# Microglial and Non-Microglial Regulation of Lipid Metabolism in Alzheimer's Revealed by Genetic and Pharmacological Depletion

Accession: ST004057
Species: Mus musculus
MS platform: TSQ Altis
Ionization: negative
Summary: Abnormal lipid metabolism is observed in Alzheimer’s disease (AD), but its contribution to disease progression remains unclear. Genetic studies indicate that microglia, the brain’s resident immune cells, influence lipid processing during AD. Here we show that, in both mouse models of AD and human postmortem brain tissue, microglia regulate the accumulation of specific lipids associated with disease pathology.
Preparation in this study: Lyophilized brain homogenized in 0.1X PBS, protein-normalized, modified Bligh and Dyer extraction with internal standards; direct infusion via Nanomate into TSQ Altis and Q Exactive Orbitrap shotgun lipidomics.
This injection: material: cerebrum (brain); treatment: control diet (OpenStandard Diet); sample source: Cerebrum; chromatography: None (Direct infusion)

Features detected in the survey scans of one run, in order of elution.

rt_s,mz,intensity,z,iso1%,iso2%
10,985.7,4.9e4,-,-,-
10,965.5,4.7e4,-,-,-
10,970.2,4.7e4,-,-,-
10,984.1,4.6e4,-,-,-
10,996.7,3.8e4,-,-,-
10,849.8,1.5e5,-,-,-
10,749.3,1.2e5,-,-,-
10,644.8,1.1e5,-,-,-
10,752.2,7.8e4,-,-,-
10,732.3,7.6e4,-,-,-
10,604.3,7.1e4,-,-,-
10,851.9,6.4e4,-,-,-
10,899.4,5.1e4,-,-,-
11,705.8,9.7e4,-,-,-
11,579.5,9.6e4,-,-,-
11,815.3,9.5e4,-,-,-
11,803.0,8.3e4,-,-,-
11,619.4,7.6e4,-,-,-
11,895.5,7.3e4,-,-,-
11,941.4,6.8e4,-,-,-
11,851.1,6.6e4,-,-,-
11,660.9,6.0e4,-,-,-
11,976.9,5.0e4,-,-,-
11,963.7,5.0e4,-,-,-
11,953.7,4.8e4,-,-,-
11,636.9,4.3e4,-,-,-
11,989.6,3.4e4,-,-,-
11,922.5,1.0e5,-,-,-
11,725.3,9.7e4,-,-,-
11,634.5,9.4e4,-,-,-
11,826.8,8.8e4,-,-,-
11,913.4,8.1e4,-,-,-
11,935.3,7.3e4,-,-,-
11,643.2,7.0e4,-,-,-
11,571.4,6.7e4,-,-,-
11,589.9,6.4e4,-,-,-
11,525.9,4.2e4,-,-,-
11,902.1,4.1e4,-,-,-
11,956.9,3.6e4,-,-,-
11,966.0,3.2e4,-,-,-
12,662.6,1.0e5,-,-,-
12,853.4,9.9e4,1,65,-
12,671.5,9.1e4,-,-,-
12,783.3,9.0e4,-,-,-
12,905.6,8.9e4,-,-,-
12,609.5,8.0e4,-,-,-
12,757.4,8.0e4,-,-,-
12,603.5,8.0e4,-,-,-
12,902.6,7.3e4,-,-,-
12,692.2,7.1e4,-,-,-
12,936.1,7.1e4,-,-,-
12,897.4,6.5e4,-,-,-
12,654.3,6.3e4,-,-,-
12,599.2,5.8e4,-,-,-
12,590.2,4.6e4,-,-,-
12,995.1,4.3e4,-,-,-
12,683.4,9.6e4,-,-,-
12,677.3,9.0e4,-,-,-
12,664.8,8.9e4,-,-,-
12,582.5,7.6e4,-,-,-
12,916.7,7.4e4,-,-,-
12,764.0,7.3e4,-,-,-
12,608.4,7.0e4,-,-,-
12,592.6,6.8e4,-,-,-
12,910.3,6.7e4,-,-,-
12,622.9,6.4e4,-,-,-
12,639.9,6.4e4,-,-,-
12,739.2,6.3e4,-,-,-
12,875.8,4.3e4,-,-,-
13,864.7,1.2e5,-,-,-
13,601.5,1.2e5,-,-,-
13,799.7,1.2e5,-,-,-
13,844.1,1.1e5,-,-,-
13,839.8,1.1e5,-,-,-
13,746.1,1.1e5,-,-,-
13,716.4,1.0e5,-,-,-
13,606.8,1.0e5,-,-,-
13,567.0,9.4e4,-,-,-
13,625.9,9.3e4,-,-,-
13,614.6,7.1e4,-,-,-
13,613.2,6.4e4,-,-,-
13,633.6,6.2e4,-,-,-
13,979.2,6.1e4,-,-,-
13,664.2,5.8e4,-,-,-
13,893.2,4.5e4,-,-,-
13,512.3,3.6e4,-,-,-
13,784.1,9.8e4,-,-,-
13,689.0,9.1e4,-,-,-
13,898.4,7.6e4,-,-,-
13,697.2,7.4e4,-,-,-
13,967.9,6.6e4,-,-,-
13,925.9,6.1e4,-,-,-
13,606.1,6.0e4,-,-,-
13,638.4,5.8e4,-,-,-
13,928.1,5.4e4,-,-,-
14,698.6,1.2e5,-,-,-
14,816.2,1.2e5,-,-,-
14,524.6,1.1e5,-,-,-
14,659.2,1.0e5,-,-,-
14,732.6,8.5e4,-,-,-
14,643.6,8.3e4,-,-,-
14,530.6,8.2e4,-,-,-
14,871.1,8.0e4,-,-,-
14,691.1,8.0e4,-,-,-
14,723.5,7.6e4,-,-,-
14,944.8,7.2e4,-,-,-
14,955.2,7.1e4,-,-,-
14,513.5,6.8e4,-,-,-
14,950.9,6.4e4,-,-,-
14,858.2,6.1e4,-,-,-
14,646.6,6.0e4,-,-,-
14,984.5,6.0e4,-,-,-
14,948.6,5.3e4,-,-,-
14,936.6,4.3e4,-,-,-
14,905.9,4.3e4,-,-,-
14,711.7,1.2e5,-,-,-
14,675.2,1.1e5,-,-,-
14,740.6,9.8e4,1,76,-
14,685.8,9.2e4,-,-,-
14,500.3,8.9e4,-,-,-
14,895.6,7.9e4,1,80,-
14,621.1,7.8e4,-,-,-
14,891.1,7.7e4,-,-,-
14,921.2,7.6e4,-,-,-
14,980.5,7.4e4,-,-,-
14,719.8,7.4e4,-,-,-
14,617.6,7.3e4,-,-,-
14,706.0,7.0e4,-,-,-
14,983.0,6.5e4,-,-,-
14,506.1,6.3e4,-,-,-
14,954.1,5.9e4,-,-,-
14,892.4,5.6e4,-,-,-
14,990.8,4.3e4,-,-,-
15,865.6,1.3e5,-,-,-
15,879.9,1.0e5,1,78,-
15,602.5,1.0e5,-,-,-
15,664.5,1.0e5,-,-,-
15,717.3,9.7e4,-,-,-
15,843.9,9.7e4,-,-,-
15,591.6,7.9e4,-,-,-
15,657.4,7.8e4,-,-,-
15,879.2,7.5e4,-,-,-
15,613.8,7.3e4,-,-,-
15,815.7,7.0e4,-,-,-
15,827.5,7.0e4,-,-,-
15,951.5,6.8e4,-,-,-
15,873.6,6.7e4,-,-,-
15,659.9,6.7e4,-,-,-
15,669.8,6.6e4,-,-,-
15,595.1,6.0e4,-,-,-
15,677.9,1.2e5,-,-,-
15,868.0,1.0e5,-,-,-
15,715.5,8.7e4,-,-,-
15,626.3,7.9e4,-,-,-
15,593.6,7.8e4,-,-,-
15,652.7,7.6e4,-,-,-
15,629.1,7.4e4,-,-,-
15,915.6,6.0e4,-,-,-
15,991.4,5.7e4,-,-,-
15,999.2,5.5e4,-,-,-
15,949.9,5.0e4,-,-,-
15,952.9,3.5e4,-,-,-
16,671.8,1.2e5,-,-,-
16,704.5,9.3e4,-,-,-
16,735.7,9.1e4,-,-,-
16,717.7,9.1e4,-,-,-
16,652.0,8.5e4,-,-,-
16,777.4,8.0e4,-,-,-
16,620.2,7.9e4,-,-,-
16,884.5,7.7e4,-,-,-
16,634.2,7.6e4,-,-,-
16,903.7,6.5e4,-,-,-
16,923.6,6.4e4,-,-,-
16,961.4,6.3e4,-,-,-
16,930.4,5.7e4,-,-,-
16,740.0,5.4e4,-,-,-
16,942.5,4.8e4,-,-,-
16,807.6,1.1e5,-,-,-
16,551.8,1.1e5,-,-,-
16,637.8,8.2e4,-,-,-
16,656.2,7.3e4,-,-,-
16,893.8,6.8e4,1,67,-
16,933.5,6.1e4,-,-,-
16,974.2,5.9e4,-,-,-
16,937.6,5.3e4,-,-,-
16,989.1,5.0e4,-,-,-
16,949.2,4.9e4,-,-,-
16,919.9,4.8e4,-,-,-
16,954.4,4.7e4,-,-,-
17,625.7,1.2e5,-,-,-
17,771.6,1.1e5,-,-,-
17,737.9,8.8e4,-,-,-
17,624.6,8.4e4,-,-,-
17,943.2,8.0e4,-,-,-
17,955.7,7.7e4,-,-,-
17,959.4,6.8e4,1,89,-
17,817.2,1.2e5,-,-,-
17,754.6,1.0e5,-,-,-
17,763.0,1.0e5,-,-,-
17,690.8,9.9e4,-,-,-
17,638.3,9.3e4,-,-,-
17,513.8,9.0e4,-,-,-
17,725.8,8.6e4,-,-,-
17,527.5,8.6e4,-,-,-
17,715.8,7.8e4,-,-,-
17,939.7,7.7e4,-,-,-
17,646.2,7.2e4,-,-,-
17,972.4,6.8e4,-,-,-
17,829.5,6.1e4,-,-,-
18,588.7,1.3e5,-,-,-
18,707.7,1.2e5,-,-,-
18,685.5,1.1e5,-,-,-
18,713.7,9.1e4,-,-,-
18,902.4,8.1e4,-,-,-
18,936.7,6.0e4,-,-,-
18,669.1,5.4e4,-,-,-
18,854.3,5.4e4,-,-,-
18,917.5,5.1e4,-,-,-
18,856.9,4.2e4,-,-,-
18,814.3,1.2e5,1,70,-
18,782.8,1.1e5,-,-,-
18,608.2,1.1e5,-,-,-
18,865.0,1.0e5,-,-,-
18,692.6,9.8e4,-,-,-
18,655.2,9.2e4,-,-,-
18,651.5,8.9e4,-,-,-
18,627.6,7.9e4,-,-,-
18,948.2,7.8e4,-,-,-
18,801.5,6.4e4,-,-,-
18,931.3,5.8e4,-,-,-
18,998.5,5.0e4,-,-,-
18,989.6,4.5e4,-,-,-
19,719.5,1.1e5,-,-,-
19,884.7,1.1e5,-,-,-
19,610.9,1.0e5,-,-,-
19,940.2,9.9e4,-,-,-
19,906.8,9.5e4,-,-,-
19,898.9,8.8e4,-,-,-
19,926.4,7.5e4,1,81,-
19,585.0,7.3e4,-,-,-
19,845.3,7.3e4,-,-,-
19,968.7,6.6e4,-,-,-
19,913.6,6.6e4,-,-,-
19,971.3,6.1e4,-,-,-
19,978.9,4.7e4,-,-,-
19,741.1,1.2e5,-,-,-
19,618.1,9.6e4,-,-,-
19,876.3,9.5e4,-,-,-
19,595.8,9.2e4,-,-,-
19,969.6,9.0e4,-,-,-
19,728.0,8.7e4,-,-,-
19,647.6,8.4e4,-,-,-
19,920.4,7.9e4,-,-,-
19,993.0,6.9e4,1,82,-
19,916.4,6.6e4,-,-,-
19,975.7,5.7e4,-,-,-
19,899.5,5.4e4,-,-,-
19,957.6,5.1e4,-,-,-
19,931.7,5.1e4,-,-,-
19,965.8,4.4e4,-,-,-
20,765.4,1.3e5,-,-,-
20,705.6,1.3e5,-,-,-
20,742.6,1.2e5,-,-,-
20,684.7,1.1e5,-,-,-
20,622.2,9.9e4,-,-,-
20,674.7,9.3e4,-,-,-
20,953.8,7.8e4,-,-,-
20,945.7,7.6e4,-,-,-
20,977.5,7.5e4,-,-,-
20,707.3,7.5e4,-,-,-
20,654.2,7.4e4,-,-,-
20,510.5,6.7e4,-,-,-
20,597.0,5.8e4,-,-,-
20,958.8,5.8e4,-,-,-
20,507.4,5.4e4,-,-,-
20,691.6,1.3e5,-,-,-
20,736.1,9.4e4,-,-,-
20,662.3,8.0e4,-,-,-
20,872.1,7.4e4,-,-,-
20,987.5,6.9e4,-,-,-
20,830.0,6.4e4,-,-,-
20,588.1,6.3e4,-,-,-
20,948.7,6.2e4,-,-,-
20,899.9,5.6e4,-,-,-
20,912.9,5.4e4,-,-,-
21,804.3,1.2e5,-,-,-
21,730.6,1.1e5,-,-,-
21,799.5,1.1e5,-,-,-
21,672.3,1.0e5,-,-,-
21,507.0,9.6e4,-,-,-
21,675.9,9.0e4,-,-,-
21,800.5,8.9e4,-,-,-
21,609.0,8.9e4,-,-,-
21,929.6,8.2e4,-,-,-
21,937.3,7.9e4,-,-,-
21,970.4,7.7e4,-,-,-
21,605.8,7.5e4,-,-,-
21,811.3,6.5e4,-,-,-
21,626.4,6.4e4,-,-,-
21,619.5,6.4e4,-,-,-
21,651.9,5.6e4,-,-,-
21,944.7,5.0e4,-,-,-
21,743.5,1.3e5,-,-,-
21,633.8,1.3e5,-,-,-
21,733.7,1.1e5,-,-,-
21,619.8,1.1e5,-,-,-
21,680.4,1.1e5,-,-,-
21,602.0,9.5e4,-,-,-
21,962.8,7.3e4,-,-,-
21,667.0,6.8e4,-,-,-
21,985.7,6.5e4,-,-,-
21,895.1,5.2e4,-,-,-
22,685.7,1.1e5,-,-,-
22,565.7,1.1e5,-,-,-
22,883.0,1.0e5,-,-,-
22,682.3,1.0e5,-,-,-
22,769.3,9.2e4,-,-,-
22,585.7,8.5e4,-,-,-
22,815.8,8.4e4,-,-,-
22,696.3,8.3e4,-,-,-
22,946.2,7.1e4,-,-,-
22,615.6,6.9e4,-,-,-
22,945.1,6.4e4,-,-,-
22,620.3,5.9e4,-,-,-
22,962.5,5.8e4,-,-,-
22,971.8,5.5e4,-,-,-
22,809.7,1.4e5,-,-,-
22,663.2,1.1e5,-,-,-
22,825.9,1.0e5,-,-,-
22,735.2,9.4e4,-,-,-
22,804.9,8.9e4,-,-,-
22,592.4,8.3e4,-,-,-
22,610.5,8.1e4,-,-,-
22,730.8,7.9e4,-,-,-
22,648.3,7.8e4,-,-,-
22,641.3,7.7e4,-,-,-
22,922.0,7.6e4,-,-,-
22,925.1,7.3e4,-,-,-
22,926.8,6.3e4,-,-,-
23,800.9,9.5e4,1,51,-
23,654.8,9.1e4,-,-,-
23,712.8,8.7e4,-,-,-
23,633.1,8.2e4,-,-,-
23,695.3,8.0e4,-,-,-
23,918.1,7.8e4,-,-,-
23,625.4,6.5e4,-,-,-
23,977.0,5.7e4,-,-,-
23,772.2,9.8e4,-,-,-
23,897.6,9.8e4,-,-,-
23,800.0,9.4e4,-,-,-
23,661.4,8.6e4,-,-,-
23,916.9,7.2e4,-,-,-
23,965.0,6.6e4,-,-,-
23,997.8,6.0e4,-,-,-
23,829.5,5.6e4,-,-,-
23,956.6,4.8e4,-,-,-
24,803.7,1.2e5,-,-,-
24,724.2,1.1e5,-,-,-
24,707.1,1.1e5,-,-,-
24,572.9,1.1e5,-,-,-
24,598.6,1.0e5,-,-,-
24,852.5,1.0e5,-,-,-
24,648.6,1.0e5,-,-,-
24,987.4,9.2e4,-,-,-
24,873.8,8.2e4,-,-,-
24,550.3,8.1e4,-,-,-
24,503.9,7.6e4,-,-,-
24,958.6,7.5e4,-,-,-
24,960.7,5.6e4,-,-,-
24,975.9,3.3e4,-,-,-
24,738.4,1.3e5,-,-,-
24,810.1,1.0e5,-,-,-
24,699.5,1.0e5,-,-,-
24,645.7,9.2e4,-,-,-
24,950.5,8.4e4,-,-,-
24,606.4,8.2e4,-,-,-
24,739.9,8.0e4,-,-,-
24,949.2,7.1e4,-,-,-
24,994.3,6.7e4,-,-,-
24,637.1,6.7e4,-,-,-
24,964.0,6.3e4,-,-,-
24,902.0,4.8e4,-,-,-
25,604.6,1.1e5,-,-,-
25,832.1,9.2e4,-,-,-
25,669.5,8.8e4,-,-,-
25,877.7,8.2e4,-,-,-
25,957.6,7.4e4,-,-,-
25,999.0,7.3e4,-,-,-
25,714.1,7.1e4,-,-,-
25,925.4,6.1e4,1,90,-
25,972.8,5.6e4,-,-,-
25,989.7,4.1e4,-,-,-
25,699.0,1.3e5,-,-,-
25,853.3,9.8e4,-,-,-
25,697.5,8.9e4,-,-,-
25,690.4,6.8e4,-,-,-
25,928.3,6.8e4,-,-,-
25,644.1,6.1e4,-,-,-
25,930.6,5.6e4,-,-,-
26,773.8,1.5e5,-,-,-
